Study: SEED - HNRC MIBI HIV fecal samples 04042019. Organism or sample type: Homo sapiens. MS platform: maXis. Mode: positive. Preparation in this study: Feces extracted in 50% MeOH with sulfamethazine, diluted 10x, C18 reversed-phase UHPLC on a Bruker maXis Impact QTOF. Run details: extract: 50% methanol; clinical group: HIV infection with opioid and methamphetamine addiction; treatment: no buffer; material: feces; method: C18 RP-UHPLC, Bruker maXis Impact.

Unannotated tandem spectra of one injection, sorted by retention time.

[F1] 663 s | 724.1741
strong (>30%): 685.4324 686.4321
medium (5-30%): 186.1243 216.9219 218.9156 226.9510 352.8930 409.2619 409.7635 438.2831 438.7907 447.2907 467.3098 525.3615 583.8837 687.4377 699.9681 700.9822 706.4688 721.5750 721.9509
weak (<5%): 621.4323 722.5211

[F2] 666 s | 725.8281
strong (>30%): 725.8283
weak (<5%): 216.9219 226.9474 685.4360 686.4288

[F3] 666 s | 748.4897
strong (>30%): 725.4954 725.8294 726.1617 726.4952
medium (5-30%): 216.9198 226.9483 726.8305
weak (<5%): 90.9753 727.1680 745.5217

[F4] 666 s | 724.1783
strong (>30%): 685.4329
medium (5-30%): 215.1412 216.9208 226.9488 380.2413 409.2621 438.7804 439.2922 467.3106 496.3253 505.3262 525.3423 641.4276 679.4612 686.4460 687.4387 722.4863

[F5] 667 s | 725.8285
strong (>30%): 725.8276
weak (<5%): 216.9228 226.9506 409.2644 685.4310 686.4401

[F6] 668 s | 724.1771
strong (>30%): 216.9216 226.9493 685.4355 686.4396
medium (5-30%): 158.9609 218.9153 389.2447 409.2626 438.2890 447.2935 467.3018 496.3321 496.8241 525.3420 621.4102 687.4429 720.9064

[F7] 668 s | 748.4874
strong (>30%): 725.4927 725.8280 726.1598 726.5000
medium (5-30%): 216.9212 226.9483 352.8898 726.8246 727.1584
weak (<5%): 725.5797 745.1620 745.5144

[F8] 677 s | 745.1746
strong (>30%): 745.1753
weak (<5%): 226.9480 467.3083 559.5177 679.4517 725.4927 726.1689

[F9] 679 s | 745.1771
strong (>30%): 745.1752
weak (<5%): 226.9480

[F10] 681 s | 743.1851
strong (>30%): 175.1272 216.9228 226.9483 409.7715 438.2873 438.7895 467.3012 554.8730 559.5153 583.3942
medium (5-30%): 380.2404 389.2235 466.2971 467.8097 525.3478 737.5009 739.8407 740.1764

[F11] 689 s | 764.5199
strong (>30%): 744.8425 745.1765 764.5255
medium (5-30%): 216.9199 226.9504 745.5107 745.8494
weak (<5%): 90.9756 158.9621 218.9188 763.0171

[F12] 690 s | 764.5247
strong (>30%): 764.5258
medium (5-30%): 226.9493 744.8466 745.1791
weak (<5%): 64.9771 90.9744 158.9633 200.9500 216.9196 218.9169 430.9217 505.3346 570.2115 745.5092 745.8497 762.7584

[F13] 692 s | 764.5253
strong (>30%): 764.5248
weak (<5%): 158.9602 216.9213 218.9176 226.9489 409.2685 467.3129 525.8524 744.8323 745.1813 745.5196 745.8475 762.7446

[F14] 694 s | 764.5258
strong (>30%): 764.5229
weak (<5%): 216.9219 226.9495 351.2197 447.2989 583.3930 744.8375

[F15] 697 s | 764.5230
strong (>30%): 764.5249
weak (<5%): 226.9493 438.2858

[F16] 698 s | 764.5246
strong (>30%): 764.5239
weak (<5%): 226.9522 438.2890 467.3092

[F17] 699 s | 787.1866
strong (>30%): 764.1891 764.5245 764.8570 765.1946
medium (5-30%): 226.9512 765.5298 765.8684 783.8701 784.1938
weak (<5%): 187.0346 216.9219 764.1046

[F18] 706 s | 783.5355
strong (>30%): 764.1891 764.8602 783.5365
medium (5-30%): 158.9606 216.9209 226.9488 764.5210 765.1872 765.5082
weak (<5%): 778.1666

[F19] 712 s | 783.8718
strong (>30%): 783.8720
weak (<5%): 158.9616 187.0347 216.9192 226.9478 554.3707 764.1943 764.5202 778.6349 781.1749 782.0223

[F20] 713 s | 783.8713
strong (>30%): 783.8713
weak (<5%): 216.9183 226.9486 467.3041
